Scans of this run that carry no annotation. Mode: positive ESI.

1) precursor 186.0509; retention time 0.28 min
181.045:3.80
178.201:2.55
163.035:100.00
146.962:17.30
128.951:16.85
105.902:2.69
88.022:3.28
84.960:5.45
80.038:2.34
51.997:2.05

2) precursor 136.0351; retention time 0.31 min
136.035:27.08
125.962:5.62
122.019:100.00
117.960:28.74
113.019:37.11
107.950:6.99
99.003:6.59
94.944:14.72
90.948:29.93
89.940:5.17
84.960:5.44
76.933:31.59
72.938:34.06
55.935:32.25

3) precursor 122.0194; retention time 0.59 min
122.019:100.00
116.966:3.07
113.964:0.92
104.009:3.17
99.948:0.96
99.003:5.02
97.008:19.07
90.948:5.62
84.960:3.53
80.945:2.87
80.931:1.08
78.997:4.50
72.938:12.12
62.930:3.41

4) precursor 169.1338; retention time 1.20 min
148.977:100.00
147.961:2.11
146.962:1.90
130.967:42.04
129.952:3.08
128.951:3.46
125.961:17.44
116.972:3.09
107.951:17.08
89.940:19.47
89.071:5.39
72.937:4.82
72.045:4.50
71.930:4.00

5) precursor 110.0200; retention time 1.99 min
105.004:4.53
96.009:14.51
90.948:5.28
87.004:100.00
82.014:3.05
81.070:5.82
77.999:22.53
72.937:12.59
69.934:16.41
68.983:3.02

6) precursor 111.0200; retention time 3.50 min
106.979:4.07
97.009:33.89
93.070:4.85
89.002:3.96
88.969:25.22
88.953:17.38
88.005:50.00
87.004:38.89
78.000:3.86
70.958:100.00
70.942:46.61
69.935:30.54
55.935:7.06
55.055:4.07

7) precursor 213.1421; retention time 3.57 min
213.142:100.00
197.111:10.88
195.132:27.39
149.941:4.94
145.043:43.75
131.027:5.31
129.048:36.23
84.039:4.76
63.032:4.55
55.935:4.50

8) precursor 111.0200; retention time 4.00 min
98.007:10.58
97.010:51.90
93.070:3.19
89.002:17.85
88.969:29.74
88.953:18.57
88.004:95.75
87.004:41.80
77.999:4.61
70.958:100.00
70.942:47.51
69.934:40.97
68.963:4.39
55.935:12.90

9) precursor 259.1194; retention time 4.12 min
259.119:33.18
235.894:7.38
235.871:24.48
225.887:49.76
217.957:42.41
212.952:44.63
207.875:49.61
194.941:100.00
166.945:9.17
85.870:5.37

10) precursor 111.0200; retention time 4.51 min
98.007:8.34
97.010:44.07
96.009:4.06
89.002:18.87
88.969:22.09
88.953:8.81
88.004:100.00
87.004:36.38
78.999:2.27
77.999:6.95
70.958:62.99
70.942:26.95
69.934:27.56
55.935:9.08

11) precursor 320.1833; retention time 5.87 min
320.184:100.00
316.381:6.57
221.026:8.00
65.931:5.07
57.017:4.89
54.911:6.29

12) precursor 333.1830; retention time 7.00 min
333.182:100.00
309.874:8.42
268.872:7.74
255.149:6.50
254.172:7.97
150.955:6.12
91.054:11.75
74.880:5.63

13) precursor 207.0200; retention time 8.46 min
184.002:12.40
165.991:5.87
156.991:3.25
142.975:1.76
138.980:1.49
133.975:30.18
116.972:5.04
116.962:1.04
115.964:100.00
114.966:1.15
113.964:2.83
102.956:1.08
84.946:1.32
74.938:1.13

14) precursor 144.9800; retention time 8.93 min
144.982:3.50
131.962:1.17
122.964:1.01
121.966:100.00
120.965:5.67
103.956:10.24
62.930:21.18
61.928:1.40

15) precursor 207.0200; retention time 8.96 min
184.002:12.94
165.991:7.01
156.991:2.95
142.975:1.04
138.980:1.09
133.975:30.44
131.974:1.56
116.972:4.39
115.964:100.00
114.965:1.62
113.964:3.70
84.946:1.13

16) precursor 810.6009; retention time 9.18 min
797.370:6.05
651.954:4.63
492.232:5.29
476.442:5.74
345.705:5.59
303.354:5.24
184.074:100.00
146.982:18.07
102.118:4.33
94.925:4.54
86.097:21.52

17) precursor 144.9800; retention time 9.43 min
144.982:2.96
131.961:1.51
121.966:100.00
120.965:2.61
103.956:11.38
62.930:19.57

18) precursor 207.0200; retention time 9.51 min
184.002:13.37
165.991:5.04
165.113:1.05
156.991:4.99
142.976:1.06
138.981:1.03
133.975:28.12
116.972:6.06
115.964:100.00
113.964:1.79
102.956:1.16
84.946:1.10
74.938:1.17

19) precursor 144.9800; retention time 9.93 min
144.982:1.38
121.966:100.00
103.956:11.76
62.930:19.84

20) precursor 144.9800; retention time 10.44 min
144.982:4.26
121.966:100.00
103.956:11.13
62.930:16.70

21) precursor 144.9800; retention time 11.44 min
144.982:2.53
121.966:100.00
103.956:11.77
62.930:19.40

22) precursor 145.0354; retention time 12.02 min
126.956:2.29
122.969:2.46
122.019:100.00
121.966:77.34
120.965:3.03
104.009:3.76
103.956:8.03
97.008:6.38
90.948:4.15
84.960:8.81
78.997:2.22
72.938:2.64
62.930:15.95
55.935:5.62

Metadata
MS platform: Q Exactive
Run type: blank
Method: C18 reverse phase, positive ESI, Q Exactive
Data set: ABX 3D Mouse Plates 17-21
Repository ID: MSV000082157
